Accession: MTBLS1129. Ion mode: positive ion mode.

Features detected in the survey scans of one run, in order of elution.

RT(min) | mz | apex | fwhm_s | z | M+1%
6.47 | 499.530 | 9.6e3 | 3 | - | -
6.47 | 288.642 | 9.2e3 | 3 | - | -
6.47 | 998.093 | 9.0e3 | 3 | 1 | 40
6.47 | 778.942 | 7.1e3 | 3 | 2 | 87
6.47 | 644.496 | 5.8e3 | 3 | - | -
6.48 | 420.288 | 3.0e4 | 4 | 1 | 23
6.48 | 717.943 | 2.5e4 | 3 | 2 | 76
6.48 | 759.973 | 2.2e4 | 3 | 1 | 42
6.48 | 417.236 | 2.1e4 | 4 | 1 | 21
6.48 | 508.287 | 1.6e4 | 4 | 2 | 61
6.48 | 271.650 | 1.4e4 | 5 | 2 | 32
6.48 | 477.781 | 1.4e4 | 3 | - | -
6.48 | 736.916 | 1.2e4 | 4 | 2 | 80
6.48 | 510.286 | 1.2e4 | 1 | 2 | 54
6.48 | 875.585 | 9.9e3 | 3 | 1 | 49
6.48 | 494.219 | 8.0e3 | 4 | - | -
6.48 | 251.152 | 7.3e3 | 4 | - | -
6.48 | 395.253 | 7.2e3 | 4 | - | -
6.48 | 159.946 | 6.7e3 | 9 | - | -
6.48 | 578.279 | 6.6e3 | 10 | - | -
6.48 | 529.306 | 6.1e3 | 4 | - | -
6.48 | 288.138 | 5.8e3 | 5 | - | -
6.48 | 548.809 | 5.8e3 | 4 | 1 | 46
6.48 | 728.928 | 5.3e3 | 4 | 2 | 121
6.48 | 439.798 | 2.8e4 | 3 | - | -
6.48 | 781.998 | 2.5e4 | 3 | 2 | 72
6.48 | 913.531 | 2.3e4 | 4 | 1 | 51
6.48 | 482.757 | 1.8e4 | 3 | - | -
6.48 | 770.962 | 1.7e4 | 4 | 1 | 51
6.48 | 364.261 | 1.6e4 | 4 | 1 | 21
6.48 | 585.459 | 1.5e4 | 3 | 1 | 30
6.48 | 474.226 | 1.4e4 | 4 | - | -
6.48 | 981.614 | 1.3e4 | 4 | 1 | 62
6.48 | 513.340 | 1.0e4 | 3 | 2 | 65
6.48 | 507.289 | 8.9e3 | 5 | - | -
6.48 | 810.984 | 7.4e3 | 3 | 2 | 83
6.48 | 957.586 | 5.6e3 | 2 | - | -
6.48 | 751.975 | 5.5e3 | 3 | - | -
6.49 | 479.301 | 2.7e4 | 3 | 2 | 44
6.49 | 456.218 | 2.1e4 | 4 | - | -
6.49 | 780.999 | 1.9e4 | 3 | 2 | 85
6.49 | 583.445 | 1.6e4 | 3 | - | -
6.49 | 961.690 | 6.9e3 | 3 | 1 | 50
6.49 | 810.451 | 5.4e3 | 3 | - | -
6.49 | 512.330 | 1.1e4 | 3 | 2 | 74
6.49 | 470.300 | 6.0e3 | 3 | - | -
6.50 | 478.290 | 3.8e4 | 3 | 2 | 53
6.50 | 480.741 | 3.6e4 | 3 | - | -
6.50 | 451.213 | 7.0e3 | 4 | - | -
6.50 | 445.270 | 6.5e3 | 4 | - | -
6.50 | 531.304 | 6.3e3 | 5 | - | -
6.50 | 480.849 | 1.2e4 | 2 | - | -
6.50 | 566.319 | 9.9e3 | 6 | - | -
6.51 | 321.210 | 1.6e4 | 7 | - | -
6.52 | 503.328 | 3.0e4 | 3 | - | -
6.52 | 564.298 | 1.5e4 | 3 | 1 | 27
6.52 | 301.622 | 5.9e3 | 4 | - | -
6.52 | 549.375 | 8.6e3 | 3 | - | -
6.52 | 459.244 | 8.4e3 | 4 | - | -
6.52 | 443.253 | 7.6e3 | 3 | - | -
6.52 | 293.663 | 6.9e3 | 3 | - | -
6.53 | 594.352 | 1.8e4 | 3 | 1 | 32
6.53 | 570.355 | 8.1e3 | 2 | - | -
6.53 | 305.662 | 1.0e4 | 4 | - | -
6.53 | 414.359 | 8.0e3 | 4 | - | -
6.53 | 323.272 | 6.5e3 | 3 | - | -
6.53 | 783.560 | 5.3e3 | 1 | - | -
6.53 | 363.317 | 5.3e3 | 4 | - | -
6.54 | 518.262 | 2.5e4 | 3 | - | -
6.54 | 341.286 | 1.3e4 | 3 | - | -
6.54 | 539.279 | 7.4e3 | 3 | - | -
6.54 | 267.651 | 7.2e3 | 3 | - | -
6.54 | 300.992 | 5.7e3 | 6 | - | -
6.54 | 468.308 | 1.4e4 | 5 | 1 | 38
6.54 | 512.354 | 8.3e3 | 1 | - | -
6.55 | 273.169 | 2.1e4 | 4 | - | -
6.55 | 280.828 | 3.5e4 | 5 | - | -
6.55 | 281.659 | 2.9e4 | 2 | - | -
6.55 | 406.277 | 1.7e4 | 3 | 1 | 24
6.55 | 544.762 | 1.7e4 | 4 | - | -
6.55 | 279.229 | 8.0e3 | 2 | - | -
6.55 | 331.619 | 7.0e3 | 5 | - | -
6.55 | 342.337 | 6.4e3 | 3 | - | -
6.55 | 591.325 | 5.6e3 | 4 | - | -
6.55 | 371.101 | 5.2e3 | 3 | - | -
6.56 | 623.297 | 2.5e4 | 12 | 1 | 28
6.56 | 629.314 | 2.3e4 | 7 | - | -
6.56 | 411.095 | 6.4e3 | 4 | 1 | 41
6.56 | 628.288 | 6.0e3 | 11 | - | -
6.56 | 450.296 | 5.8e3 | 3 | - | -
6.56 | 579.811 | 1.4e4 | 4 | 2 | 66
6.56 | 331.625 | 7.6e3 | 7 | - | -
6.56 | 612.319 | 6.5e3 | 8 | 1 | 34
6.56 | 645.279 | 5.5e3 | 7 | 1 | 36
6.57 | 452.371 | 1.7e4 | 3 | 1 | 27
6.57 | 535.328 | 1.5e4 | 4 | 2 | 50
6.57 | 331.126 | 6.6e3 | 9 | - | -
6.57 | 783.569 | 5.4e3 | 2 | - | -
6.57 | 510.585 | 1.3e4 | 3 | - | -
6.57 | 622.301 | 8.1e3 | 18 | - | -
6.57 | 630.322 | 6.1e3 | 7 | - | -
6.58 | 274.656 | 3.5e4 | 4 | - | -
6.58 | 637.266 | 2.7e4 | 15 | - | -
6.58 | 644.261 | 7.4e3 | 7 | - | -
6.58 | 594.310 | 5.3e3 | 3 | - | -
6.59 | 319.137 | 1.9e4 | 14 | 2 | 30
6.59 | 621.295 | 3.1e4 | 4 | - | -
6.59 | 563.297 | 1.8e4 | 17 | - | -
6.59 | 518.324 | 1.0e4 | 4 | - | -
6.59 | 638.268 | 6.9e3 | 6 | - | -
6.60 | 512.308 | 3.9e4 | 4 | 2 | 57
6.60 | 491.283 | 5.5e3 | 5 | - | -
6.61 | 440.410 | 2.6e4 | 3 | 1 | 27
6.61 | 562.245 | 1.7e4 | 7 | - | -
6.61 | 395.276 | 1.8e4 | 3 | 1 | 22
6.62 | 243.647 | 1.8e4 | 5 | 1 | 24
6.62 | 252.640 | 1.1e4 | 4 | - | -
6.62 | 244.146 | 7.2e3 | 5 | - | -
6.62 | 504.819 | 5.9e3 | 5 | - | -
6.62 | 464.814 | 3.4e4 | 3 | 1 | 37
6.62 | 465.537 | 2.1e4 | 3 | - | -
6.62 | 782.570 | 2.0e4 | 1 | - | -
6.62 | 310.309 | 1.1e4 | 5 | 1 | 21
6.62 | 518.317 | 1.0e4 | 2 | 1 | 16
6.62 | 270.605 | 9.6e3 | 11 | - | -
6.62 | 390.277 | 6.6e3 | 4 | 1 | 23
6.63 | 483.288 | 2.9e4 | 3 | 2 | 54
6.63 | 505.322 | 2.0e4 | 3 | 2 | 50
6.63 | 265.676 | 1.1e4 | 4 | - | -
6.63 | 965.564 | 8.0e3 | 3 | 1 | 57
6.63 | 784.580 | 5.2e3 | 12 | - | -
6.63 | 525.302 | 4.2e4 | 6 | 1 | 14
6.63 | 592.326 | 1.3e4 | 4 | 1 | 29
6.63 | 273.163 | 1.1e4 | 4 | - | -
6.63 | 525.818 | 8.1e3 | 3 | - | -
6.63 | 508.784 | 7.1e3 | 3 | - | -
6.63 | 315.642 | 6.2e3 | 5 | 2 | 32
6.63 | 615.332 | 5.2e3 | 3 | 1 | 58
6.64 | 586.324 | 1.3e4 | 3 | - | -
6.64 | 471.285 | 1.2e4 | 3 | - | -
6.64 | 547.342 | 8.5e3 | 4 | - | -
6.64 | 494.317 | 6.5e3 | 11 | - | -
6.64 | 368.352 | 3.3e4 | 3 | 1 | 30
6.64 | 548.608 | 3.1e4 | 3 | - | -
6.64 | 780.529 | 7.5e3 | 2 | - | -
6.64 | 506.589 | 7.4e3 | 3 | - | -
6.64 | 655.329 | 6.1e3 | 3 | - | -
6.65 | 632.324 | 1.2e4 | 4 | 1 | 32
6.65 | 253.633 | 7.2e3 | 4 | - | -
6.65 | 279.233 | 6.8e3 | 8 | - | -
6.66 | 529.343 | 1.0e4 | 8 | - | -
6.66 | 490.285 | 6.3e3 | 4 | - | -
6.67 | 736.481 | 8.0e3 | 5 | 1 | 38
6.67 | 112.978 | 6.4e3 | 32 | - | -
6.68 | 594.309 | 2.1e4 | 3 | 1 | 29
6.68 | 97.992 | 1.9e4 | 32 | - | -
6.68 | 473.264 | 1.6e4 | 4 | - | -
6.68 | 510.766 | 1.3e4 | 3 | - | -
6.68 | 492.345 | 9.2e3 | 4 | - | -
6.68 | 280.157 | 6.7e3 | 2 | - | -
6.68 | 611.296 | 6.0e3 | 3 | 1 | 40
6.68 | 283.661 | 1.2e4 | 2 | - | -
6.68 | 532.571 | 9.3e3 | 3 | - | -
6.68 | 225.911 | 5.4e3 | 13 | - | -
6.69 | 617.314 | 9.1e3 | 4 | - | -
6.69 | 506.810 | 8.3e3 | 4 | 1 | 23
6.69 | 504.270 | 5.6e3 | 4 | - | -
6.70 | 581.311 | 3.5e4 | 10 | - | -
6.70 | 252.643 | 1.4e4 | 2 | - | -
6.70 | 638.269 | 6.1e3 | 7 | - | -
6.70 | 448.316 | 5.4e3 | 4 | - | -
6.70 | 305.268 | 4.0e4 | 3 | 1 | 19
6.70 | 349.295 | 2.8e4 | 3 | - | -
6.70 | 284.226 | 1.8e4 | 4 | 1 | 12
6.70 | 394.352 | 8.7e3 | 5 | - | -
6.70 | 692.458 | 7.7e3 | 5 | - | -
6.70 | 625.390 | 6.1e3 | 9 | - | -
6.71 | 350.325 | 3.5e4 | 4 | 1 | 20
6.71 | 621.298 | 2.6e4 | 13 | - | -
6.71 | 151.096 | 1.1e4 | 4 | - | -
6.71 | 461.231 | 9.5e3 | 6 | 1 | 24
6.71 | 343.224 | 6.2e3 | 3 | 1 | 28
6.71 | 787.600 | 6.1e3 | 24 | - | -
6.72 | 464.814 | 3.7e4 | 4 | 1 | 41
6.72 | 228.233 | 2.5e4 | 3 | - | -
6.72 | 245.635 | 1.7e4 | 2 | - | -
6.72 | 446.302 | 9.8e3 | 5 | - | -
6.72 | 244.149 | 6.8e3 | 5 | - | -
6.72 | 292.300 | 3.2e4 | 5 | 1 | 21
6.72 | 443.248 | 1.8e4 | 5 | - | -
6.72 | 482.233 | 1.7e4 | 5 | - | -
6.72 | 454.324 | 1.6e4 | 5 | 1 | 21
6.72 | 965.563 | 9.3e3 | 3 | 1 | 47
6.72 | 565.255 | 8.1e3 | 6 | 1 | 28
6.73 | 483.288 | 3.3e4 | 3 | 2 | 53
6.73 | 441.208 | 1.4e4 | 5 | - | -
6.73 | 505.320 | 1.1e4 | 4 | 2 | 59
6.73 | 582.311 | 9.4e3 | 13 | - | -
6.73 | 546.332 | 8.9e3 | 2 | 1 | 27
6.73 | 471.286 | 7.3e3 | 4 | - | -
6.73 | 265.676 | 6.2e3 | 3 | - | -
6.73 | 496.368 | 2.2e4 | 3 | - | -
6.73 | 508.606 | 1.7e4 | 3 | - | -
6.73 | 520.236 | 1.1e4 | 6 | 1 | 35
6.73 | 447.220 | 1.0e4 | 5 | - | -
6.73 | 244.146 | 6.4e3 | 3 | - | -
6.74 | 245.638 | 2.0e4 | 3 | - | -
6.74 | 452.530 | 1.7e4 | 3 | - | -
6.74 | 274.165 | 1.3e4 | 3 | - | -
6.74 | 780.551 | 9.0e3 | 8 | 1 | 41
6.74 | 477.288 | 8.2e3 | 4 | 2 | 65
6.74 | 648.429 | 7.7e3 | 5 | 1 | 36
6.74 | 518.335 | 7.3e3 | 3 | - | -
6.74 | 678.472 | 5.6e3 | 5 | 1 | 35
6.74 | 474.293 | 2.1e4 | 5 | 1 | 47
6.74 | 272.659 | 1.6e4 | 4 | - | -
6.74 | 280.300 | 5.8e3 | 3 | - | -
6.74 | 246.132 | 5.6e3 | 4 | - | -
6.75 | 648.436 | 7.9e3 | 4 | 1 | 35
6.75 | 266.661 | 7.6e3 | 4 | - | -
6.75 | 267.665 | 6.2e3 | 3 | - | -
6.75 | 516.344 | 1.3e4 | 5 | 1 | 27
6.75 | 634.450 | 7.3e3 | 5 | 1 | 38
6.76 | 61.008 | 6.4e3 | 32 | - | -
6.76 | 428.334 | 5.2e3 | 18 | - | -
6.77 | 590.425 | 8.5e3 | 5 | 1 | 36
6.77 | 110.009 | 1.0e4 | 29 | 1 | 16
6.77 | 604.406 | 7.4e3 | 4 | 1 | 34
6.77 | 125.087 | 5.7e3 | 3 | - | -
6.78 | 81.521 | 2.0e4 | 32 | - | -
6.78 | 287.662 | 5.9e3 | 4 | - | -
6.79 | 534.391 | 2.1e4 | 3 | 1 | 22
6.79 | 802.522 | 8.5e3 | 3 | 1 | 42
6.79 | 546.397 | 7.7e3 | 5 | 1 | 31
6.80 | 349.273 | 2.7e4 | 3 | 1 | 21
6.80 | 512.303 | 1.5e4 | 7 | 1 | 19
6.80 | 401.768 | 1.2e4 | 4 | 2 | 46
6.80 | 558.352 | 2.7e4 | 5 | 1 | 25
6.80 | 757.465 | 6.8e3 | 3 | - | -
6.80 | 560.381 | 5.4e3 | 5 | - | -
6.81 | 323.255 | 3.9e4 | 3 | 1 | 19
6.81 | 190.629 | 3.6e4 | 4 | 2 | 22
6.81 | 537.365 | 1.8e4 | 3 | - | -
6.81 | 320.249 | 8.0e3 | 3 | - | -
6.81 | 236.095 | 7.9e3 | 3 | - | -
6.81 | 521.398 | 7.1e3 | 4 | - | -
6.81 | 487.189 | 6.9e3 | 3 | - | -
6.81 | 163.147 | 6.8e3 | 3 | - | -
6.81 | 149.134 | 6.1e3 | 3 | - | -
6.81 | 223.099 | 5.6e3 | 3 | - | -
6.81 | 135.116 | 5.6e3 | 4 | - | -
6.81 | 170.115 | 5.5e3 | 4 | - | -
6.81 | 502.373 | 5.2e3 | 4 | - | -
6.81 | 362.235 | 4.2e4 | 4 | 1 | 18
6.81 | 345.238 | 4.2e4 | 3 | - | -
6.81 | 661.467 | 2.3e4 | 3 | 1 | 30
6.81 | 385.226 | 1.6e4 | 3 | 1 | 17
6.81 | 382.279 | 1.4e4 | 4 | - | -
6.81 | 278.143 | 1.2e4 | 4 | - | -
6.81 | 264.128 | 1.1e4 | 4 | - | -
6.81 | 250.112 | 1.0e4 | 4 | - | -
6.81 | 199.634 | 9.7e3 | 4 | 2 | 22
6.81 | 284.264 | 8.6e3 | 3 | - | -
6.81 | 977.695 | 8.5e3 | 2 | 1 | 59
6.81 | 306.174 | 8.0e3 | 6 | - | -
6.81 | 469.178 | 6.8e3 | 4 | - | -
6.81 | 177.163 | 6.3e3 | 3 | - | -
6.81 | 437.796 | 6.2e3 | 3 | - | -
6.81 | 639.743 | 6.2e3 | 2 | - | -
6.81 | 463.303 | 5.9e3 | 5 | - | -
6.81 | 707.462 | 5.5e3 | 3 | - | -
6.81 | 222.080 | 5.4e3 | 4 | - | -
6.81 | 255.127 | 5.3e3 | 3 | - | -
6.82 | 396.206 | 2.1e4 | 4 | 1 | 19
6.82 | 407.208 | 1.4e4 | 4 | 1 | 17
6.82 | 723.436 | 1.0e4 | 3 | 1 | 41
6.82 | 251.130 | 9.7e3 | 4 | - | -
6.82 | 237.115 | 7.8e3 | 4 | - | -
6.82 | 625.393 | 7.1e3 | 11 | 1 | 36
6.82 | 360.363 | 6.7e3 | 3 | 1 | 29
6.82 | 549.905 | 6.3e3 | 4 | 2 | 68
6.82 | 645.492 | 5.4e3 | 3 | 1 | 41
6.83 | 532.383 | 3.8e4 | 17 | 1 | 27
6.83 | 197.172 | 1.7e4 | 43 | - | -
6.83 | 383.280 | 8.8e3 | 5 | - | -
6.83 | 367.215 | 8.0e3 | 4 | - | -
6.84 | 395.767 | 1.4e4 | 3 | 1 | 18
6.84 | 194.154 | 1.4e4 | 30 | - | -
6.84 | 790.534 | 7.6e3 | 3 | - | -
6.84 | 450.354 | 1.0e4 | 2 | - | -
6.84 | 810.592 | 9.4e3 | 20 | 1 | 41
6.85 | 474.296 | 3.8e4 | 3 | 1 | 24
6.85 | 452.530 | 2.8e4 | 3 | - | -
6.85 | 596.369 | 1.3e4 | 4 | 1 | 29
6.85 | 280.300 | 7.2e3 | 3 | - | -
6.85 | 246.135 | 6.1e3 | 3 | - | -
6.86 | 574.387 | 2.9e4 | 3 | 1 | 29
6.86 | 516.342 | 1.5e4 | 3 | - | -
6.86 | 518.354 | 1.4e4 | 3 | 1 | 21
6.86 | 447.220 | 1.0e4 | 4 | - | -
6.86 | 507.269 | 9.4e3 | 8 | - | -
6.86 | 313.274 | 1.4e4 | 8 | - | -
6.86 | 440.372 | 7.0e3 | 3 | - | -
6.86 | 209.189 | 6.7e3 | 6 | 1 | 21
6.86 | 501.352 | 6.0e3 | 4 | - | -
6.87 | 449.277 | 2.6e4 | 6 | 1 | 23
6.87 | 485.356 | 8.7e3 | 4 | - | -
6.87 | 484.345 | 6.5e3 | 4 | - | -
6.87 | 520.275 | 7.5e3 | 3 | 1 | 26
6.87 | 523.233 | 7.5e3 | 7 | - | -
6.87 | 384.253 | 7.2e3 | 3 | - | -
6.87 | 267.665 | 7.1e3 | 4 | - | -
6.88 | 480.309 | 7.4e3 | 5 | - | -
6.88 | 125.087 | 6.1e3 | 3 | - | -
6.88 | 262.123 | 5.9e3 | 5 | 2 | 27
6.88 | 285.241 | 1.7e4 | 4 | 1 | 19
6.88 | 504.305 | 1.7e4 | 4 | 1 | 20
6.88 | 431.795 | 5.8e3 | 3 | 2 | 40
6.89 | 260.638 | 1.2e4 | 3 | - | -
6.89 | 364.261 | 7.3e3 | 2 | - | -
6.89 | 339.288 | 1.1e4 | 7 | - | -
6.89 | 354.278 | 6.5e3 | 5 | 1 | 20
6.90 | 353.268 | 2.2e4 | 4 | - | -
6.90 | 375.251 | 1.6e4 | 3 | 1 | 20
6.90 | 562.327 | 1.5e4 | 4 | - | -
6.90 | 184.074 | 2.2e4 | 4 | - | -
6.90 | 524.785 | 1.1e4 | 3 | - | -
6.90 | 240.099 | 9.6e3 | 4 | - | -
6.90 | 546.593 | 9.4e3 | 3 | - | -
6.90 | 487.279 | 9.0e3 | 3 | - | -
6.90 | 290.665 | 7.1e3 | 3 | 2 | 36
6.90 | 437.216 | 7.1e3 | 3 | - | -
6.90 | 543.342 | 6.8e3 | 3 | 2 | 74
6.90 | 215.093 | 5.5e3 | 26 | - | -
6.91 | 608.323 | 2.6e4 | 4 | 1 | 35
6.91 | 449.285 | 2.3e4 | 9 | - | -
6.91 | 631.329 | 9.5e3 | 3 | 1 | 27
6.91 | 323.640 | 8.6e3 | 4 | - | -
6.91 | 123.040 | 8.5e3 | 32 | - | -
6.91 | 290.669 | 7.3e3 | 4 | 2 | 35
6.91 | 428.331 | 5.3e3 | 8 | - | -
6.92 | 371.767 | 6.2e3 | 12 | - | -
6.92 | 158.027 | 2.5e4 | 33 | - | -
6.93 | 361.234 | 1.1e4 | 28 | - | -
6.93 | 167.013 | 6.7e3 | 31 | - | -
6.94 | 115.964 | 8.1e3 | 34 | - | -
6.94 | 158.027 | 2.5e4 | 33 | 1 | 8
6.94 | 140.999 | 1.3e4 | 32 | - | -
6.94 | 399.770 | 1.2e4 | 10 | - | -
6.94 | 450.290 | 5.5e3 | 6 | - | -
6.95 | 405.262 | 1.8e4 | 11 | - | -
6.95 | 142.977 | 1.5e4 | 29 | - | -
6.95 | 371.264 | 1.5e4 | 9 | - | -
6.95 | 225.911 | 9.1e3 | 11 | 1 | 16
6.95 | 244.110 | 6.4e3 | 5 | - | -
6.95 | 217.104 | 5.6e3 | 9 | - | -
6.95 | 472.358 | 5.3e3 | 11 | 1 | 27
6.96 | 478.327 | 1.5e4 | 6 | 1 | 23
6.96 | 487.216 | 1.0e4 | 4 | 1 | 26
6.96 | 244.114 | 6.4e3 | 3 | - | -
6.96 | 309.202 | 5.9e3 | 4 | - | -
6.97 | 431.256 | 1.8e4 | 4 | 1 | 28
6.97 | 537.341 | 1.2e4 | 11 | 1 | 33
6.97 | 480.403 | 9.7e3 | 3 | 1 | 34
6.97 | 467.162 | 6.5e3 | 4 | 1 | 23
6.98 | 169.106 | 4.1e4 | 4 | 2 | 19
6.98 | 178.113 | 3.5e4 | 4 | 2 | 18
6.98 | 471.247 | 1.8e4 | 5 | - | -
6.98 | 380.262 | 7.3e3 | 3 | 1 | 34
6.98 | 254.255 | 1.9e4 | 3 | - | -
6.98 | 198.626 | 1.7e4 | 4 | - | -
6.98 | 383.209 | 1.4e4 | 4 | - | -
6.98 | 405.193 | 1.4e4 | 2 | - | -
6.98 | 190.636 | 1.2e4 | 4 | 2 | 39
6.98 | 657.434 | 1.0e4 | 2 | 1 | 34
6.98 | 160.102 | 7.5e3 | 4 | 2 | 24
6.98 | 520.389 | 7.1e3 | 3 | 2 | 63
6.98 | 548.294 | 6.8e3 | 3 | - | -
6.98 | 394.204 | 6.8e3 | 4 | - | -
6.98 | 496.339 | 5.9e3 | 12 | - | -
6.98 | 548.892 | 5.6e3 | 3 | 2 | 74
6.98 | 605.547 | 5.3e3 | 4 | - | -
6.99 | 343.222 | 4.1e4 | 3 | 1 | 18
6.99 | 245.227 | 4.0e4 | 3 | 1 | 19
6.99 | 619.475 | 1.6e4 | 2 | - | -
6.99 | 181.631 | 1.3e4 | 4 | 2 | 35
6.99 | 321.564 | 1.2e4 | 2 | - | -
6.99 | 235.241 | 1.1e4 | 3 | - | -
6.99 | 305.266 | 1.0e4 | 3 | 1 | 14
6.99 | 141.127 | 9.2e3 | 3 | - | -
6.99 | 641.462 | 6.7e3 | 2 | - | -
6.99 | 653.430 | 5.6e3 | 3 | 1 | 55
6.99 | 719.405 | 5.2e3 | 3 | - | -
6.99 | 639.447 | 2.2e4 | 3 | 1 | 35
6.99 | 180.614 | 1.2e4 | 4 | 2 | 20
6.99 | 625.392 | 8.1e3 | 4 | 1 | 32
6.99 | 180.110 | 7.1e3 | 4 | - | -
6.99 | 508.338 | 6.2e3 | 2 | - | -
6.99 | 623.472 | 5.6e3 | 2 | 1 | 41
7.00 | 387.205 | 3.8e4 | 3 | 1 | 18
